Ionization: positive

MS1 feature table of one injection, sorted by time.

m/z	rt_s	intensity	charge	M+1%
475.237	269	2.7e1	-	-
158.006	269	2.2e1	-	-
578.165	270	1.9e1	-	-
111.017	270	3.6e1	-	-
536.229	271	3.0e1	-	-
777.079	271	2.8e1	-	-
158.001	271	2.2e1	-	-
186.960	272	2.4e1	-	-
309.060	273	3.7e1	-	-
102.093	273	1.5e1	-	-
111.020	274	3.7e1	-	-
771.711	274	1.5e1	3	87
758.215	276	6.3e1	-	-
130.968	276	5.0e1	-	-
462.272	276	4.2e1	-	-
577.150	276	3.6e1	-	-
115.966	276	1.4e1	-	-
347.166	277	6.1e1	-	-
112.016	277	1.4e1	-	-
285.177	277	3.0e1	-	-
581.154	277	1.9e1	-	-
370.245	278	6.4e1	-	-
607.165	278	2.4e1	-	-
128.953	278	4.3e1	-	-
312.122	279	5.9e1	-	-
233.085	279	4.3e1	-	-
401.140	279	1.8e1	-	-
539.231	279	6.4e1	-	-
543.182	279	5.8e1	-	-
137.062	279	5.5e1	-	-
559.161	279	5.0e1	-	-
521.201	279	4.7e1	-	-
596.163	280	3.9e1	-	-
593.148	280	7.1e1	-	-
670.157	280	2.5e1	-	-
110.015	281	1.3e1	-	-
289.993	281	4.6e1	-	-
112.955	281	1.3e1	-	-
577.151	282	5.9e1	-	-
351.990	282	2.3e1	-	-
361.160	282	1.5e1	-	-
102.093	283	2.2e1	-	-
316.040	284	1.5e1	-	-
450.118	284	5.9e1	-	-
736.397	284	3.7e1	-	-
831.226	285	5.3e1	-	-
596.172	285	2.7e1	-	-
699.056	285	1.5e1	-	-
344.255	286	6.0e1	-	-
625.171	286	3.2e1	-	-
130.966	288	3.9e1	-	-
154.993	288	2.3e1	-	-
577.158	288	7.0e1	-	-
186.958	288	2.8e1	-	-
578.170	288	2.4e1	-	-
128.950	289	3.6e1	-	-
112.015	289	2.2e1	-	-
624.278	290	4.3e1	-	-
375.007	290	6.4e1	-	-
165.057	290	5.4e1	-	-
854.148	290	4.1e1	-	-
800.703	290	2.3e1	-	-
679.091	290	1.9e1	-	-
209.156	291	2.5e1	-	-
1543.440	292	4.4e1	-	-
1263.348	292	5.3e1	-	-
1564.342	292	4.1e1	1	127
796.125	292	3.0e1	-	-
787.198	292	2.4e1	-	-
813.172	292	1.5e1	-	-
797.667	293	4.9e1	2	84
1594.320	293	4.9e1	-	-
1595.357	293	3.9e1	-	-
809.167	293	3.3e1	-	-
414.069	293	2.2e1	-	-
650.096	293	1.8e1	-	-
769.985	293	1.8e1	-	-
777.422	293	1.3e1	-	-
413.066	293	2.8e1	-	-
578.043	294	1.5e1	-	-
625.185	295	3.8e1	-	-
463.123	295	6.6e1	-	-
128.952	295	4.6e1	-	-
102.091	296	1.6e1	-	-
321.067	296	2.8e1	-	-
115.967	296	1.4e1	-	-
225.076	297	3.2e1	-	-
579.177	297	4.9e1	-	-
112.959	298	1.3e1	-	-
355.115	298	6.1e1	-	-
325.110	298	4.2e1	-	-
495.131	298	4.1e1	-	-
141.960	301	5.5e1	-	-
510.242	301	5.2e1	-	-
371.204	301	3.7e1	-	-
207.102	301	3.1e1	-	-
209.153	302	6.7e1	-	-
115.963	302	1.6e1	-	-
595.164	302	5.8e1	-	-
493.132	302	3.2e1	-	-
655.196	303	6.4e1	-	-
112.019	303	1.7e1	-	-
596.295	303	1.6e1	-	-
661.191	303	1.5e1	-	-
559.170	303	2.3e1	-	-
186.960	304	2.8e1	-	-
131.084	304	1.7e1	-	-
510.127	305	2.5e1	-	-
141.960	306	5.6e1	-	-
112.014	306	1.7e1	-	-
795.127	306	2.5e1	-	-
358.266	307	4.3e1	-	-
111.984	307	2.0e1	-	-
756.212	307	1.5e1	-	-
787.213	308	4.2e1	-	-
133.103	308	3.3e1	-	-
393.206	308	2.6e1	-	-
128.952	309	4.3e1	-	-
552.252	309	2.7e1	-	-
594.262	310	3.0e1	-	-
112.017	311	1.7e1	-	-
378.234	311	1.7e1	-	-
718.296	311	1.4e1	-	-
115.966	311	1.4e1	-	-
433.118	312	4.4e1	-	-
114.971	313	1.3e1	-	-
105.033	314	3.9e1	-	-
123.044	315	3.0e1	-	-
550.248	316	3.7e1	1	38
163.039	316	1.9e1	-	-
102.092	316	1.6e1	-	-
157.999	316	1.6e1	-	-
592.057	317	6.0e1	1	42
111.983	317	1.5e1	-	-
1532.306	318	2.7e1	1	70
590.089	318	2.8e1	-	-
955.243	319	4.5e1	-	-
525.127	319	3.9e1	-	-
771.197	320	3.1e1	-	-
416.269	321	6.7e1	-	-
393.187	321	6.0e1	-	-
845.210	321	5.5e1	-	-
424.120	321	4.3e1	-	-
1044.177	322	1.4e1	-	-
141.961	323	5.6e1	-	-
520.239	324	5.3e1	-	-
128.955	324	4.8e1	-	-
186.958	324	3.9e1	-	-
836.274	324	3.2e1	-	-
111.983	324	2.1e1	-	-
112.015	326	2.2e1	-	-
149.020	326	2.3e1	-	-
115.967	327	1.5e1	-	-
186.957	327	3.5e1	-	-
419.142	329	1.6e1	-	-
742.227	329	1.2e1	-	-
112.963	329	1.3e1	-	-
833.239	330	7.1e1	-	-
110.017	330	1.4e1	-	-
830.201	331	1.9e1	-	-
771.211	332	5.2e1	1	36
736.222	332	3.3e1	-	-
100.508	332	1.9e1	-	-
491.129	332	3.2e1	-	-
609.259	332	1.7e1	-	-
671.189	333	2.9e1	-	-
715.193	333	5.1e1	-	-
139.988	333	1.3e1	-	-
715.184	334	6.5e1	-	-
158.005	334	1.9e1	-	-
271.191	334	3.5e1	-	-
169.983	334	1.4e1	-	-
433.248	335	5.9e1	-	-
666.221	335	2.7e1	-	-
102.090	335	1.9e1	-	-
595.293	335	4.4e1	-	-
110.017	336	1.7e1	-	-
145.929	336	1.5e1	-	-
111.986	337	1.9e1	-	-
491.119	338	1.5e1	-	-
158.005	339	1.9e1	-	-
998.295	339	1.5e1	-	-
209.081	340	1.7e1	-	-
128.952	340	5.5e1	-	-
659.166	341	3.7e1	-	-
186.957	343	4.3e1	-	-
711.182	343	2.3e1	-	-
821.277	343	1.6e1	-	-
772.217	345	3.8e1	-	-
139.985	346	1.5e1	-	-
271.193	348	3.1e1	-	-
330.075	348	2.5e1	-	-
169.978	348	1.7e1	-	-
1152.320	348	1.7e1	-	-
110.017	348	1.7e1	-	-
983.005	349	6.2e1	-	-
759.198	350	2.2e1	-	-
1209.507	351	6.1e1	-	-
219.103	351	5.3e1	-	-
1051.694	351	1.9e1	-	-
1048.849	352	1.6e1	-	-
102.092	352	1.6e1	-	-
113.965	353	6.8e1	-	-
110.020	353	1.5e1	-	-
139.039	354	5.4e1	-	-
186.958	354	2.8e1	-	-
329.981	354	6.3e1	-	-
775.214	354	3.5e1	-	-
154.992	355	2.8e1	-	-
1429.337	355	2.4e1	-	-
689.201	355	4.4e1	-	-
341.132	356	3.1e1	-	-
110.016	356	1.7e1	-	-
1463.788	357	6.2e1	-	-
111.989	357	1.9e1	-	-
925.267	357	1.6e1	-	-
193.121	360	2.8e1	-	-
141.962	361	4.9e1	-	-
700.187	362	6.3e1	-	-
111.983	362	2.0e1	-	-
115.967	362	1.8e1	-	-
1209.595	362	1.3e1	-	-
469.115	363	4.2e1	-	-
186.959	363	3.4e1	-	-
641.196	363	1.3e1	-	-
775.204	364	5.6e1	1	47
110.018	364	2.1e1	-	-
169.981	366	1.7e1	-	-
527.157	366	3.2e1	-	-
331.082	367	3.6e1	-	-
691.211	367	2.3e1	-	-
761.189	367	1.8e1	-	-
156.969	368	1.7e1	-	-
159.971	368	1.3e1	-	-
143.960	368	1.3e1	-	-
509.138	369	1.9e1	-	-
158.005	369	1.9e1	-	-
102.091	369	1.5e1	-	-
100.509	370	1.7e1	-	-
139.988	370	1.3e1	-	-
111.982	372	2.4e1	-	-
115.968	372	1.5e1	-	-
130.968	373	5.4e1	-	-
478.142	373	1.8e1	-	-
477.131	373	1.4e1	-	-
823.337	373	5.2e1	-	-
110.018	375	1.9e1	-	-
154.996	375	1.2e1	-	-
331.084	376	3.1e1	-	-
128.953	377	5.7e1	-	-
130.967	378	5.1e1	-	-
100.509	379	1.4e1	-	-
431.132	379	3.5e1	-	-
161.134	379	3.1e1	-	-
179.144	380	6.0e1	-	-
613.158	380	3.1e1	-	-
145.931	381	1.5e1	-	-
158.007	381	1.8e1	-	-
186.957	382	4.0e1	-	-
669.187	382	3.6e1	-	-
671.197	382	1.3e1	-	-
171.992	382	1.3e1	-	-
201.007	382	1.5e1	-	-
442.261	383	3.7e1	-	-
778.222	384	6.3e1	-	-
832.160	384	4.1e1	-	-
727.198	384	1.2e1	-	-
807.207	384	2.8e1	2	75
810.282	385	4.9e1	-	-
177.054	385	4.7e1	-	-
659.099	385	2.5e1	-	-
818.201	385	2.0e1	-	-
1574.490	385	1.7e1	-	-
779.236	385	4.2e1	-	-
806.207	385	2.2e1	-	-
1461.427	386	1.4e1	-	-
141.960	386	6.9e1	-	-
186.961	388	3.3e1	-	-
729.205	389	3.7e1	-	-
730.187	389	1.4e1	-	-
419.094	389	6.6e1	-	-
114.971	389	1.4e1	-	-
130.968	390	6.4e1	-	-
182.983	390	1.4e1	-	-
186.958	390	3.9e1	-	-
139.988	390	1.7e1	-	-
110.020	391	1.8e1	-	-
112.956	392	1.9e1	-	-
112.959	394	1.4e1	-	-
111.984	394	2.7e1	-	-
158.003	394	1.9e1	-	-
241.882	394	1.6e1	-	-
130.009	395	1.3e1	-	-
112.018	396	3.4e1	-	-
159.963	396	1.8e1	-	-
102.093	397	2.0e1	-	-
114.973	398	1.6e1	-	-
171.992	398	1.6e1	-	-
145.929	398	1.8e1	-	-
154.996	399	2.5e1	-	-
110.018	399	2.6e1	-	-
169.980	400	2.0e1	-	-
115.966	400	2.7e1	-	-
139.993	400	1.5e1	-	-
141.959	401	5.5e1	-	-
186.957	401	4.4e1	-	-
158.003	401	1.5e1	-	-
112.016	403	3.5e1	-	-
557.157	404	1.8e1	-	-
139.990	406	1.7e1	-	-
100.509	406	1.8e1	-	-
113.965	407	7.2e1	1	14
128.953	409	6.1e1	-	-
186.960	409	4.1e1	-	-
128.950	410	5.7e1	-	-
171.991	413	1.7e1	-	-
111.986	414	2.5e1	-	-
331.091	414	1.2e1	-	-
130.967	415	7.0e1	1	8
169.974	415	1.4e1	-	-
158.000	416	1.7e1	-	-
599.178	416	1.6e1	-	-
258.892	416	1.3e1	-	-
186.954	417	3.9e1	-	-
115.967	419	1.9e1	-	-
557.167	419	2.3e1	-	-
171.995	420	1.4e1	-	-
111.983	420	2.5e1	-	-
1461.822	420	1.3e1	-	-
498.149	421	1.7e1	-	-
182.978	421	1.5e1	-	-
631.137	421	1.5e1	-	-
145.928	421	1.4e1	-	-
509.142	422	1.3e1	-	-
158.000	422	1.3e1	-	-
186.958	422	4.2e1	-	-
141.961	423	7.0e1	-	-
497.145	423	4.2e1	-	-
110.018	423	2.3e1	-	-
100.507	424	1.3e1	-	-
159.966	424	1.3e1	-	-
714.063	426	1.3e1	-	-
112.959	427	1.3e1	-	-
307.090	427	4.5e1	-	-
646.288	427	1.3e1	-	-
387.149	428	3.2e1	-	-
155.001	428	1.7e1	-	-
375.293	428	1.6e1	-	-
159.117	428	4.9e1	-	-
709.375	428	2.8e1	-	-
908.285	428	2.0e1	-	-
268.069	428	1.2e1	-	-
346.261	429	4.2e1	-	-
764.271	429	1.6e1	-	-
682.414	429	1.6e1	-	-
706.363	429	1.4e1	-	-
102.092	429	1.9e1	-	-
387.155	430	3.9e1	-	-
235.170	430	3.9e1	-	-
311.223	430	3.5e1	-	-
277.210	430	3.4e1	-	-
267.069	430	4.6e1	-	-
311.216	430	4.0e1	-	-
125.097	430	1.4e1	-	-
708.377	431	3.8e1	-	-
716.371	431	3.3e1	-	-
603.429	431	2.6e1	-	-
621.442	431	2.6e1	-	-
201.006	431	1.3e1	-	-
177.127	431	5.3e1	-	-
505.358	431	5.2e1	-	-
213.148	431	4.8e1	-	-
679.433	431	4.7e1	-	-
681.419	431	4.7e1	-	-
1091.495	431	3.4e1	-	-
133.103	431	3.2e1	-	-
265.217	431	2.6e1	-	-
171.108	431	2.4e1	-	-
295.222	431	2.2e1	-	-
719.379	431	1.5e1	-	-
362.145	431	1.5e1	-	-
257.189	432	5.6e1	-	-
360.277	432	5.4e1	-	-
497.146	432	4.5e1	-	-
692.357	432	2.5e1	-	-
239.176	432	1.9e1	-	-
425.176	432	1.7e1	-	-
661.285	432	3.5e1	1	46
328.245	432	1.6e1	-	-
184.991	432	1.2e1	-	-
557.167	433	3.9e1	-	-
186.957	434	3.8e1	-	-
331.089	434	1.8e1	-	-
100.508	435	2.0e1	-	-
110.017	435	2.1e1	-	-
241.882	436	1.4e1	-	-
528.159	436	4.6e1	-	-
169.978	437	1.8e1	-	-
112.962	437	1.5e1	-	-
182.979	438	1.7e1	-	-
